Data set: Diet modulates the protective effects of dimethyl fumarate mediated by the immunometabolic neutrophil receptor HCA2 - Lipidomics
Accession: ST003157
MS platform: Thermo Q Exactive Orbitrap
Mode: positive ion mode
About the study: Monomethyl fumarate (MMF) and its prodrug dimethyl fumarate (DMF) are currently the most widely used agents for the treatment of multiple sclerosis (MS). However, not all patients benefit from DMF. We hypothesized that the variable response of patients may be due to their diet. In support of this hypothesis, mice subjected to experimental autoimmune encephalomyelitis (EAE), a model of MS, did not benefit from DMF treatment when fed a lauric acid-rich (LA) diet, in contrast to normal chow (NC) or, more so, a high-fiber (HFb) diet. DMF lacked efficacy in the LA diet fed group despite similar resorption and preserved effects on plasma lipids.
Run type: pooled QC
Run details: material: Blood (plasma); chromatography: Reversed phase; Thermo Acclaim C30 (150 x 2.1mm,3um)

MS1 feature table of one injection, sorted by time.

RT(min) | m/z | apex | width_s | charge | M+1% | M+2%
5.82 | 971.970 | 5.1e5 | 28 | 3 | 132 | -
5.82 | 957.294 | 4.9e5 | 29 | 3 | 192 | -
5.82 | 1169.759 | 3.9e5 | 33 | 3 | 105 | -
5.82 | 829.294 | 3.7e5 | 23 | - | - | -
5.82 | 1075.370 | 3.7e5 | 35 | 3 | 157 | -
5.82 | 913.268 | 3.4e5 | 32 | - | - | -
5.82 | 921.600 | 3.4e5 | 47 | - | - | -
5.82 | 1184.099 | 3.4e5 | 28 | 1 | 93 | -
5.82 | 740.445 | 3.2e5 | 14 | - | - | -
5.82 | 1066.695 | 3.1e5 | 46 | - | - | -
5.82 | 1168.751 | 2.6e5 | 47 | - | - | -
5.87 | 606.449 | 4.8e6 | 16 | 1 | 36 | 8
5.87 | 673.528 | 4.2e6 | 13 | 1 | 40 | -
5.87 | 695.510 | 1.4e6 | 13 | 1 | 40 | -
5.87 | 811.537 | 9.6e5 | 43 | - | - | -
5.87 | 822.293 | 9.4e5 | 43 | 2 | 64 | -
5.87 | 822.540 | 8.7e5 | 32 | 2 | 50 | -
5.87 | 833.299 | 8.5e5 | 41 | 1 | 55 | -
5.87 | 844.557 | 8.2e5 | 46 | 2 | 60 | -
5.87 | 855.564 | 7.3e5 | 47 | 2 | 62 | -
5.87 | 1345.767 | 6.3e5 | 8 | - | - | -
5.87 | 866.319 | 5.7e5 | 50 | 1 | 73 | -
5.87 | 778.016 | 4.8e5 | 55 | - | - | -
5.87 | 877.325 | 4.5e5 | 51 | - | - | -
5.87 | 866.068 | 4.4e5 | 51 | - | - | -
5.87 | 789.022 | 4.3e5 | 61 | - | - | -
5.87 | 845.314 | 4.2e5 | 28 | - | - | -
5.87 | 892.836 | 4.1e5 | 43 | 2 | 62 | -
5.87 | 898.927 | 4.0e5 | 32 | - | - | -
5.87 | 881.576 | 3.9e5 | 45 | 2 | 109 | -
5.87 | 309.278 | 3.9e5 | 61 | - | - | -
5.87 | 1124.726 | 3.9e5 | 29 | 1 | 92 | -
5.87 | 859.563 | 3.6e5 | 23 | - | - | -
5.87 | 877.074 | 3.4e5 | 50 | 2 | 154 | -
5.87 | 389.973 | 3.1e5 | 109 | - | - | -
5.87 | 1096.717 | 3.0e5 | 20 | - | - | -
5.87 | 1081.035 | 2.9e5 | 53 | 1 | 79 | -
5.87 | 848.555 | 2.9e5 | 36 | - | - | -
5.87 | 744.996 | 2.8e5 | 60 | - | - | -
5.87 | 1141.077 | 2.7e5 | 15 | - | - | -
5.87 | 870.823 | 2.7e5 | 39 | - | - | -
5.87 | 871.075 | 2.6e5 | 43 | - | - | -
5.87 | 1105.390 | 2.5e5 | 25 | - | - | -
5.87 | 773.552 | 2.4e5 | 30 | - | - | -
5.87 | 880.821 | 2.3e5 | 58 | - | - | -
5.92 | 811.286 | 8.2e5 | 48 | 2 | 61 | -
5.92 | 833.551 | 8.0e5 | 52 | 1 | 44 | -
5.92 | 892.583 | 4.5e5 | 51 | - | - | -
5.92 | 1060.693 | 4.4e5 | 57 | 3 | 150 | -
5.92 | 927.944 | 4.3e5 | 35 | - | - | -
5.92 | 942.619 | 4.0e5 | 36 | 3 | 162 | -
5.92 | 834.054 | 3.8e5 | 41 | 2 | 93 | -
5.92 | 881.829 | 3.6e5 | 39 | 2 | 59 | -
5.95 | 580.433 | 1.1e7 | 15 | 1 | 32 | 6
5.95 | 676.491 | 3.1e6 | 17 | 1 | 38 | 10
5.95 | 602.415 | 1.7e6 | 18 | 1 | 37 | -
5.95 | 789.525 | 7.6e5 | 51 | 2 | 50 | -
5.95 | 822.042 | 5.2e5 | 26 | - | - | -
5.95 | 1090.380 | 3.1e5 | 38 | 3 | 101 | -
5.95 | 1140.743 | 2.9e5 | 40 | - | - | -
5.95 | 837.802 | 2.7e5 | 12 | - | - | -
5.95 | 1096.046 | 2.6e5 | 52 | 3 | 105 | -
5.99 | 726.507 | 2.2e6 | 13 | 1 | 42 | 12
5.99 | 800.280 | 8.0e5 | 47 | 2 | 63 | -
5.99 | 1031.343 | 7.6e5 | 56 | - | - | -
5.99 | 1046.019 | 6.4e5 | 46 | 3 | 147 | -
5.99 | 778.267 | 6.1e5 | 51 | 2 | 77 | -
5.99 | 844.809 | 6.0e5 | 49 | - | - | -
5.99 | 811.035 | 5.7e5 | 58 | - | - | -
5.99 | 800.029 | 5.1e5 | 60 | 2 | 143 | -
5.99 | 913.598 | 5.0e5 | 58 | - | - | -
5.99 | 833.802 | 5.0e5 | 54 | - | - | -
5.99 | 812.041 | 5.0e5 | 34 | 2 | 69 | -
5.99 | 823.300 | 4.8e5 | 22 | - | - | -
5.99 | 698.473 | 4.4e5 | 14 | - | - | -
5.99 | 767.009 | 3.7e5 | 58 | 2 | 133 | -
5.99 | 748.489 | 3.4e5 | 9 | - | - | -
5.99 | 898.589 | 3.1e5 | 52 | - | - | -
5.99 | 978.645 | 3.0e5 | 34 | - | - | -
5.99 | 1008.332 | 2.8e5 | 37 | - | - | -
5.99 | 1037.682 | 2.6e5 | 48 | - | - | -
5.99 | 1067.030 | 2.6e5 | 43 | - | - | -
5.99 | 1023.341 | 2.6e5 | 25 | - | - | -
5.99 | 1051.684 | 2.4e5 | 78 | 3 | 127 | -
5.99 | 1008.666 | 2.4e5 | 31 | - | - | -
5.99 | 1038.016 | 2.3e5 | 25 | - | - | -
5.99 | 869.571 | 2.3e5 | 68 | - | - | -
6.03 | 789.273 | 7.3e5 | 49 | 2 | 74 | -
6.03 | 666.496 | 3.5e5 | 17 | - | - | -
6.03 | 1062.372 | 3.2e5 | 23 | - | - | -
6.07 | 632.465 | 4.2e5 | 12 | 1 | 41 | -
6.07 | 767.763 | 3.4e5 | 50 | 2 | 72 | -
6.10 | 1031.678 | 1.1e6 | 37 | 1 | 49 | 27
6.10 | 1032.013 | 1.0e6 | 37 | 1 | 58 | 13
6.10 | 778.517 | 5.8e5 | 42 | 2 | 59 | -
6.10 | 756.254 | 4.2e5 | 49 | 2 | 60 | -
6.10 | 1062.035 | 3.6e5 | 34 | 1 | 47 | -
6.10 | 1023.006 | 2.7e5 | 34 | - | - | -
6.10 | 993.991 | 2.6e5 | 42 | 1 | 48 | -
6.10 | 562.450 | 2.5e5 | 8 | - | - | -
6.10 | 1062.707 | 2.5e5 | 28 | - | - | -
6.13 | 1001.993 | 1.1e6 | 55 | 3 | 147 | -
6.13 | 780.554 | 9.4e5 | 14 | 1 | 49 | 25
6.13 | 1016.668 | 9.0e5 | 34 | 3 | 149 | -
6.13 | 1032.347 | 6.8e5 | 34 | 1 | 68 | -
6.13 | 978.981 | 3.4e5 | 41 | - | - | -
6.13 | 993.656 | 3.2e5 | 40 | 1 | 50 | -
6.13 | 1007.996 | 2.5e5 | 49 | - | - | -
6.16 | 779.274 | 3.1e5 | 25 | 2 | 49 | -
6.19 | 702.507 | 8.6e6 | 14 | 1 | 43 | 11
6.19 | 649.528 | 8.7e5 | 13 | 1 | 37 | -
6.19 | 745.247 | 3.4e5 | 51 | 1 | 42 | -
6.19 | 671.510 | 3.0e5 | 12 | - | - | -
6.19 | 792.477 | 2.9e5 | 14 | 1 | 38 | -
6.21 | 724.489 | 9.6e5 | 14 | 1 | 41 | -
6.21 | 1003.334 | 8.2e5 | 26 | 3 | 97 | -
6.21 | 767.261 | 5.2e5 | 41 | - | - | -
6.21 | 979.316 | 2.8e5 | 38 | 1 | 49 | -
6.21 | 963.972 | 2.4e5 | 40 | 3 | 127 | -
6.24 | 756.003 | 2.8e5 | 59 | 1 | 75 | -
6.24 | 625.369 | 2.4e5 | 10 | - | - | -
6.27 | 661.528 | 2.0e6 | 10 | 1 | 44 | 9
6.27 | 683.510 | 6.7e5 | 10 | 1 | 39 | -
6.27 | 776.579 | 6.1e5 | 12 | 1 | 44 | -
6.27 | 606.476 | 5.8e5 | 9 | 1 | 38 | -
6.27 | 693.555 | 3.5e5 | 10 | 1 | 42 | -
6.27 | 935.292 | 2.6e5 | 31 | - | - | -
6.27 | 650.441 | 2.4e5 | 9 | - | - | -
6.29 | 774.565 | 1.2e6 | 20 | 1 | 48 | -
6.29 | 943.293 | 1.2e6 | 43 | 3 | 139 | -
6.29 | 972.643 | 1.2e6 | 55 | 3 | 156 | -
6.29 | 957.967 | 1.2e6 | 56 | 3 | 167 | -
6.29 | 987.318 | 1.1e6 | 44 | 3 | 155 | -
6.29 | 988.322 | 9.4e5 | 44 | 3 | 93 | -
6.29 | 929.621 | 7.4e5 | 38 | - | - | -
6.29 | 699.544 | 2.8e5 | 26 | 1 | 45 | -
6.29 | 734.241 | 2.6e5 | 52 | 2 | 54 | -
6.29 | 934.621 | 2.5e5 | 35 | 1 | 60 | -
6.29 | 949.297 | 2.4e5 | 38 | 3 | 144 | -
6.33 | 852.555 | 4.5e5 | 15 | 1 | 55 | -
6.33 | 725.560 | 4.1e5 | 13 | 1 | 43 | -
6.33 | 756.505 | 3.9e5 | 44 | 2 | 55 | -
6.33 | 745.499 | 3.4e5 | 44 | 2 | 51 | -
6.33 | 776.865 | 2.7e5 | 17 | 3 | 77 | -
6.36 | 929.958 | 5.4e5 | 33 | - | - | -
6.36 | 428.389 | 3.6e5 | 8 | - | - | -
6.36 | 706.547 | 3.5e5 | 8 | 1 | 41 | -
6.36 | 585.413 | 3.1e5 | 10 | - | - | -
6.36 | 526.483 | 2.5e5 | 8 | - | - | -
6.36 | 446.399 | 2.4e5 | 8 | - | - | -
6.40 | 928.617 | 1.1e6 | 62 | 3 | 145 | -
6.40 | 913.941 | 8.2e5 | 56 | 3 | 160 | -
6.40 | 850.253 | 7.9e5 | 8 | 1 | 77 | 66
6.40 | 686.183 | 6.5e5 | 10 | 1 | 64 | 46
6.40 | 1138.757 | 5.1e5 | 8 | 1 | 85 | 38
6.40 | 1159.686 | 4.1e5 | 8 | 1 | 72 | -
6.40 | 1143.712 | 3.1e5 | 8 | 1 | 77 | 28
6.40 | 934.957 | 2.9e5 | 36 | - | - | -
6.40 | 761.855 | 2.7e5 | 15 | 3 | 110 | -
6.40 | 664.492 | 2.6e5 | 13 | - | - | -
6.40 | 890.932 | 2.3e5 | 33 | - | - | -
6.43 | 691.539 | 1.5e6 | 11 | 1 | 38 | -
6.43 | 752.524 | 9.4e5 | 17 | 1 | 48 | -
6.43 | 899.266 | 6.6e5 | 58 | 3 | 147 | -
6.43 | 1358.781 | 4.1e5 | 9 | 1 | 72 | -
6.43 | 930.631 | 3.7e5 | 24 | - | - | -
6.43 | 1380.764 | 2.4e5 | 9 | 1 | 75 | -
6.46 | 930.295 | 5.6e5 | 26 | 1 | 19 | -
6.46 | 713.521 | 3.9e5 | 11 | 1 | 37 | -
6.46 | 655.492 | 2.9e5 | 17 | 1 | 48 | -
6.46 | 571.473 | 2.4e5 | 8 | 1 | 40 | -
6.49 | 856.514 | 4.4e5 | 10 | 1 | 62 | -
6.49 | 626.216 | 2.9e5 | 8 | - | - | -
6.49 | 930.966 | 2.7e5 | 22 | - | - | -
6.51 | 576.466 | 1.4e6 | 11 | 1 | 37 | 6
6.51 | 620.430 | 8.3e5 | 10 | 1 | 38 | -
6.51 | 598.448 | 5.5e5 | 10 | 1 | 35 | -
6.51 | 687.544 | 2.9e5 | 18 | 1 | 40 | -
6.51 | 901.280 | 2.6e5 | 22 | - | - | -
6.51 | 558.456 | 2.5e5 | 11 | 1 | 38 | -
6.54 | 915.956 | 2.9e5 | 26 | - | - | -
6.57 | 884.590 | 5.2e5 | 49 | 3 | 131 | -
6.57 | 722.534 | 4.6e5 | 31 | - | - | -
6.57 | 900.607 | 3.6e5 | 31 | 3 | 92 | -
6.60 | 479.371 | 9.8e6 | 9 | 1 | 32 | 5
6.60 | 828.555 | 2.8e6 | 15 | 1 | 52 | -
6.60 | 935.754 | 2.3e6 | 9 | 1 | 60 | 18
6.60 | 592.471 | 1.1e6 | 13 | 1 | 31 | -
6.60 | 885.260 | 6.4e5 | 35 | 1 | 32 | -
6.60 | 439.378 | 5.7e5 | 9 | 1 | 29 | -
6.60 | 495.345 | 4.8e5 | 11 | - | - | -
6.60 | 869.915 | 4.3e5 | 50 | 3 | 145 | -
6.60 | 885.595 | 3.7e5 | 39 | 1 | 46 | -
6.60 | 567.439 | 3.1e5 | 15 | 1 | 36 | -
6.60 | 547.473 | 2.4e5 | 10 | - | - | -
6.60 | 885.931 | 2.4e5 | 42 | 3 | 87 | -
6.60 | 717.829 | 2.3e5 | 20 | 3 | 117 | -
6.62 | 594.450 | 2.7e6 | 12 | 1 | 35 | 7
6.62 | 712.534 | 4.9e5 | 10 | 1 | 37 | -
6.62 | 616.432 | 4.5e5 | 13 | 1 | 31 | -
